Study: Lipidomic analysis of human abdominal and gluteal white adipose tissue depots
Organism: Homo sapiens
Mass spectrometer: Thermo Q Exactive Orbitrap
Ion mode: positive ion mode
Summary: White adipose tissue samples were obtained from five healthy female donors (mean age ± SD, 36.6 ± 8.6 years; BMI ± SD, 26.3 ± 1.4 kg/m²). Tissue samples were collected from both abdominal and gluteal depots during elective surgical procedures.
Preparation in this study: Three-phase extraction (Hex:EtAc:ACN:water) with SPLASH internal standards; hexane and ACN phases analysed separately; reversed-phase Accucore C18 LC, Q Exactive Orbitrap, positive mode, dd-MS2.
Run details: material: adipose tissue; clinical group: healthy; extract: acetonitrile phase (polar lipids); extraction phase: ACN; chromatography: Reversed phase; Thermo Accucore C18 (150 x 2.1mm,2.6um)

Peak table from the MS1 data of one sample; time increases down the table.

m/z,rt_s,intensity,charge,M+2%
365.278,662,2.1e5,-,-
834.559,662,1.8e5,-,-
341.306,662,1.6e5,-,-
814.575,662,1.5e5,-,-
429.373,662,1.1e5,-,-
656.548,662,1.1e5,-,-
408.231,662,9.2e4,-,-
799.604,665,2.6e5,-,-
922.684,665,1.2e5,-,-
615.487,665,9.3e4,-,-
550.218,668,5.3e5,-,-
552.216,668,2.1e5,-,-
775.072,668,1.6e5,-,-
802.573,668,1.6e5,-,-
731.543,668,1.4e5,-,-
280.163,668,1.3e5,-,-
603.460,668,1.0e5,-,-
288.254,668,8.6e4,-,-
760.473,670,4.0e5,-,-
986.529,670,3.3e5,1,-
880.535,670,2.4e5,1,-
935.529,670,1.4e5,-,-
300.202,670,9.4e4,-,-
474.380,670,9.3e4,-,-
838.749,670,7.3e4,-,-
704.558,673,5.4e5,1,-
848.558,673,5.3e5,1,-
797.625,673,4.1e5,-,-
810.538,673,3.9e5,-,-
866.533,673,3.2e5,-,-
858.600,673,3.1e5,1,-
634.541,673,2.8e5,-,-
759.074,673,2.7e5,-,-
902.519,673,2.5e5,-,-
816.562,673,2.5e5,-,-
820.582,673,2.2e5,-,-
639.497,673,1.9e5,-,-
417.301,673,1.4e5,-,-
1003.519,673,1.2e5,-,-
890.710,673,1.1e5,-,-
753.560,676,2.9e5,-,-
795.068,676,2.3e5,-,-
1054.520,676,2.1e5,-,-
920.753,676,1.8e5,-,-
968.558,676,1.7e5,-,-
783.636,676,1.7e5,-,-
908.517,676,1.5e5,-,-
598.506,676,1.3e5,-,-
925.711,678,2.2e5,1,-
892.531,678,1.3e5,-,-
895.664,678,1.1e5,-,-
263.238,678,8.7e4,-,-
586.503,681,1.4e5,-,-
363.294,681,9.7e4,-,-
369.429,684,1.1e5,-,-
818.606,686,5.0e5,1,-
766.536,686,4.5e5,1,-
782.603,686,3.8e5,1,-
821.085,686,2.3e5,2,-
737.532,686,9.3e4,-,-
779.606,689,4.1e5,-,-
762.503,689,3.9e5,-,-
786.720,689,2.3e5,-,-
809.651,689,2.3e5,-,-
688.527,689,2.2e5,1,-
706.574,689,2.1e5,-,-
808.663,689,1.9e5,-,-
613.481,689,1.7e5,-,-
866.778,689,9.1e4,-,-
527.404,689,7.3e4,-,-
944.560,692,5.1e5,1,-
866.540,692,4.3e5,-,-
1012.543,692,2.3e5,1,-
550.630,692,1.9e5,-,-
389.255,692,1.9e5,-,-
928.533,692,1.5e5,-,-
553.391,692,9.9e4,-,-
934.526,692,9.1e4,-,-
786.663,694,5.0e5,1,-
786.700,694,4.2e5,-,-
880.506,694,2.7e5,1,-
1080.532,694,1.4e5,-,-
906.552,694,1.3e5,-,-
277.217,694,8.9e4,-,-
488.359,694,8.5e4,-,-
353.269,694,7.5e4,-,-
439.316,697,1.1e5,-,-
552.199,697,8.1e4,-,-
663.497,700,3.8e5,1,-
658.542,700,2.6e5,-,-
686.558,700,1.8e5,-,-
908.239,700,1.6e5,1,90
429.374,700,9.6e4,-,-
483.982,700,9.1e4,-,-
774.546,703,2.7e5,1,-
796.526,703,1.4e5,-,-
370.129,703,6.9e4,-,-
591.461,705,1.6e5,-,-
586.505,705,1.4e5,-,-
371.327,705,6.6e4,-,-
856.508,708,2.3e5,-,-
736.528,708,1.6e5,-,-
924.494,708,1.2e5,-,-
408.231,708,1.1e5,-,-
949.711,708,8.5e4,-,-
265.217,708,7.4e4,-,-
626.538,708,5.8e4,-,-
923.696,711,2.9e5,1,-
294.241,711,8.9e4,-,-
820.623,713,3.2e5,1,-
844.608,713,2.4e5,1,-
744.661,713,2.3e5,1,-
918.740,713,2.1e5,1,-
744.648,713,1.7e5,-,-
289.274,713,7.0e4,-,-
257.137,713,6.4e4,-,-
816.591,716,4.3e5,1,-
575.493,716,3.3e5,1,-
834.560,716,2.9e5,1,-
712.236,716,1.7e5,-,-
568.579,716,1.6e5,-,-
483.342,716,1.0e5,-,-
797.656,716,9.4e4,-,-
902.549,716,9.0e4,-,-
446.889,716,7.0e4,-,-
268.199,716,6.7e4,-,-
479.263,716,5.8e4,-,-
410.857,719,9.4e4,-,-
400.182,719,9.1e4,-,-
414.184,719,9.0e4,-,-
651.867,719,7.8e4,-,-
330.264,719,7.4e4,-,-
572.848,719,6.8e4,-,-
733.623,721,4.2e5,1,-
824.617,721,2.5e5,1,-
306.852,721,8.5e4,-,-
822.756,721,7.1e4,-,-
670.564,724,1.5e5,1,-
505.865,724,9.8e4,-,-
573.850,724,8.2e4,-,-
490.870,724,7.2e4,-,-
840.573,727,1.2e5,-,-
270.280,727,8.9e4,-,-
253.180,727,8.8e4,-,-
818.594,729,5.0e5,1,-
772.521,729,2.1e5,-,-
675.519,729,1.8e5,-,-
665.513,729,1.2e5,-,-
660.558,729,9.8e4,-,-
420.319,729,9.1e4,-,-
584.526,732,3.3e5,1,-
741.562,732,2.8e5,-,-
814.496,732,2.5e5,-,-
696.652,732,1.9e5,-,-
392.266,732,1.6e5,-,-
352.247,732,1.4e5,-,-
941.709,732,1.3e5,-,-
537.357,732,1.3e5,-,-
464.375,732,1.2e5,-,-
312.254,732,9.2e4,-,-
666.640,732,7.6e4,-,-
702.415,732,7.2e4,-,-
565.388,732,6.8e4,-,-
864.511,735,5.3e5,1,-
744.172,735,3.7e5,1,49
800.559,735,3.1e5,-,-
932.498,735,2.7e5,-,-
822.637,735,1.9e5,1,-
881.502,735,1.8e5,-,-
854.482,735,1.6e5,-,-
701.533,735,1.5e5,-,-
696.580,735,1.3e5,-,-
782.489,735,8.2e4,-,-
459.303,735,6.9e4,-,-
714.472,737,7.4e4,-,-
333.300,737,7.0e4,-,-
457.274,737,7.0e4,-,-
371.328,737,6.9e4,-,-
676.526,740,1.5e5,-,-
279.181,740,6.7e4,-,-
257.137,740,6.0e4,-,-
358.202,743,2.3e5,-,-
732.591,743,1.5e5,1,-
700.575,743,1.0e5,-,-
317.886,743,6.5e4,-,-
816.641,748,1.8e5,-,-
324.217,748,1.3e5,-,-
600.521,751,5.4e5,1,-
605.477,751,4.9e5,1,-
840.511,751,4.2e5,1,-
796.586,751,3.2e5,-,-
626.537,751,2.5e5,1,-
631.492,751,2.4e5,1,-
908.499,751,2.2e5,-,-
621.451,751,1.4e5,-,-
574.542,751,1.2e5,-,-
526.363,751,1.0e5,-,-
941.709,751,9.4e4,-,-
257.100,751,6.4e4,-,-
939.764,753,4.9e5,1,-
437.347,753,3.5e5,-,-
372.137,753,9.6e4,-,-
587.543,753,8.5e4,-,-
359.205,753,7.6e4,-,-
294.241,753,7.5e4,-,-
285.335,753,6.8e4,-,-
833.652,756,4.5e5,1,-
774.630,756,2.8e5,-,-
521.658,756,9.7e4,-,-
375.323,756,8.1e4,-,-
968.711,759,2.5e5,1,-
913.747,759,2.4e5,-,-
881.686,759,9.7e4,-,-
353.269,759,7.1e4,-,-
759.610,761,3.9e5,-,-
946.575,761,2.3e5,1,-
826.573,761,2.1e5,1,-
868.557,761,1.5e5,-,-
772.587,761,1.4e5,-,-
571.932,761,7.7e4,-,-
840.644,761,7.1e4,-,-
432.333,761,5.7e4,-,-
895.577,764,1.8e5,-,-
551.552,764,1.5e5,-,-
513.420,764,6.7e4,-,-
689.534,767,1.4e5,1,-
684.579,767,9.7e4,-,-
876.802,767,5.9e4,-,-
776.558,770,3.1e5,1,-
798.539,770,1.7e5,-,-
360.151,772,7.4e4,-,-
944.708,775,1.7e5,-,-
658.512,775,1.7e5,-,-
566.552,775,1.2e5,-,-
652.553,775,1.2e5,-,-
799.641,775,7.7e4,-,-
782.486,775,6.3e4,-,-
299.222,775,5.9e4,-,-
790.535,778,5.1e5,1,-
716.561,778,4.8e5,-,-
717.565,778,3.7e5,-,-
858.522,778,2.0e5,-,-
657.509,778,1.4e5,-,-
849.608,778,1.3e5,-,-
907.702,778,9.2e4,-,-
738.624,778,8.2e4,-,-
714.471,778,7.7e4,-,-
659.984,778,7.4e4,-,-
902.747,778,7.1e4,-,-
340.394,778,6.3e4,-,-
502.411,778,6.0e4,-,-
712.611,780,1.1e5,-,-
875.624,780,8.4e4,-,-
918.697,783,4.1e5,1,-
714.589,786,1.6e5,-,-
614.537,786,1.3e5,-,-
619.492,786,1.2e5,-,-
475.416,788,4.3e5,-,-
786.255,788,1.8e5,-,-
419.353,788,1.7e5,-,-
531.478,788,1.5e5,-,-
758.167,788,1.4e5,-,-
816.570,788,9.4e4,-,-
521.993,788,8.7e4,-,-
615.958,788,7.4e4,-,-
341.233,788,6.5e4,-,-
637.971,788,6.2e4,-,-
492.886,788,5.9e4,-,-
764.642,788,5.7e4,-,-
776.617,791,2.7e5,1,-
385.211,791,1.5e5,-,-
306.852,791,6.8e4,-,-
356.389,791,5.5e4,-,-
370.296,791,5.3e4,-,-
831.697,794,2.1e5,1,-
340.932,794,6.1e4,-,-
516.391,794,5.7e4,-,-
801.677,796,1.7e5,-,-
728.608,796,6.8e4,-,-
514.877,796,6.6e4,-,-
363.253,796,5.3e4,-,-
614.820,799,7.3e4,-,-
504.861,802,1.1e5,-,-
850.671,802,1.1e5,-,-
825.689,802,8.8e4,-,-
284.911,802,7.0e4,-,-
986.723,804,2.8e5,1,-
846.624,804,2.8e5,1,-
426.843,804,8.8e4,-,-
757.596,804,8.0e4,-,-
385.874,804,6.7e4,-,-
270.215,804,5.7e4,-,-
453.862,804,5.6e4,-,-
571.933,804,5.6e4,-,-
802.634,807,3.0e5,1,-
1056.279,807,1.2e5,1,-
742.621,807,7.1e4,-,-
818.190,810,1.9e5,1,60
596.611,810,1.8e5,-,-
436.872,810,1.7e5,-,-
698.594,810,1.4e5,1,-
464.896,810,7.6e4,-,-
643.529,813,5.0e5,1,-
603.523,813,3.9e5,1,-
756.637,813,1.3e5,-,-
358.855,813,1.0e5,-,-
374.064,813,7.5e4,-,-
526.865,813,5.5e4,-,-
290.867,815,1.0e5,-,-
424.898,815,9.1e4,-,-
1108.775,818,1.6e5,-,-
1176.214,818,1.4e5,1,-
339.290,818,1.2e5,-,-
762.655,818,7.5e4,-,-
363.311,818,5.7e4,-,-
774.541,821,5.3e5,1,-
780.592,821,4.8e5,1,16
1026.196,821,2.6e5,1,90
842.528,821,1.8e5,-,-
577.520,821,1.5e5,-,-
826.668,821,8.4e4,-,-
906.776,821,6.5e4,-,-
299.222,821,6.1e4,-,-
363.229,821,6.1e4,-,-
300.218,821,6.1e4,-,-
340.395,821,5.7e4,-,-
821.653,823,2.8e5,1,-
795.639,823,2.1e5,1,-
824.655,823,9.7e4,-,-
261.093,823,6.4e4,-,-
314.278,823,5.8e4,-,-
584.527,823,5.5e4,-,-
497.426,823,5.3e4,-,-
591.498,826,3.4e5,1,-
1118.246,826,1.4e5,-,-
1116.247,826,1.2e5,1,-
1058.278,826,9.8e4,-,-
299.062,826,9.8e4,-,-
782.487,826,6.9e4,-,-
586.542,829,1.6e5,-,-
659.484,829,9.2e4,-,-
905.765,829,7.5e4,-,-
657.588,829,5.6e4,-,-
628.553,832,4.4e5,1,-
774.636,832,4.3e5,1,-
633.509,832,3.3e5,1,-
704.556,832,8.0e4,-,-
649.483,832,7.5e4,-,-
531.409,832,5.5e4,-,-
550.419,834,6.1e4,-,-
293.174,834,5.6e4,-,-
756.592,837,3.0e5,1,-
748.623,837,2.4e5,1,-
903.656,837,2.2e5,1,-
971.645,837,9.3e4,-,-
306.243,837,6.5e4,-,-
1177.214,840,1.3e5,-,-
813.609,840,6.9e4,-,-
488.360,840,6.6e4,-,-
259.191,840,6.5e4,-,-
946.723,842,2.9e5,1,-
646.615,842,2.2e5,-,-
668.598,842,2.0e5,-,-
726.625,842,1.1e5,-,-
970.729,845,4.7e5,1,23
654.569,848,2.9e5,1,-
659.524,848,2.0e5,-,-
920.714,848,1.6e5,-,-
797.627,848,1.3e5,-,-
792.673,848,1.1e5,-,-
317.886,848,6.7e4,-,-
816.649,851,3.0e5,1,-
341.233,853,6.8e4,-,-
766.657,856,1.5e5,1,-
459.303,856,6.5e4,-,-
374.064,856,6.3e4,-,-
439.873,856,5.7e4,-,-
860.274,859,2.1e5,-,-
355.070,859,1.5e5,-,-
740.641,859,1.4e5,1,-
904.763,859,1.3e5,1,-
909.718,859,1.3e5,-,-
682.365,859,6.4e4,-,-
502.411,859,6.4e4,-,-
601.524,859,5.9e4,-,-
640.836,859,5.8e4,-,-
409.273,859,5.7e4,-,-
946.727,862,3.9e5,1,-
365.106,862,3.0e5,-,-
966.228,862,1.7e5,-,-
681.421,862,1.5e5,-,-
774.601,862,1.3e5,1,-
791.636,862,1.0e5,-,-
680.584,864,4.4e5,1,-
877.640,864,3.5e5,1,-
685.539,864,3.3e5,1,-
701.411,864,2.2e5,1,-
945.627,864,1.6e5,1,-
894.631,864,1.1e5,-,-
867.610,864,8.5e4,-,-
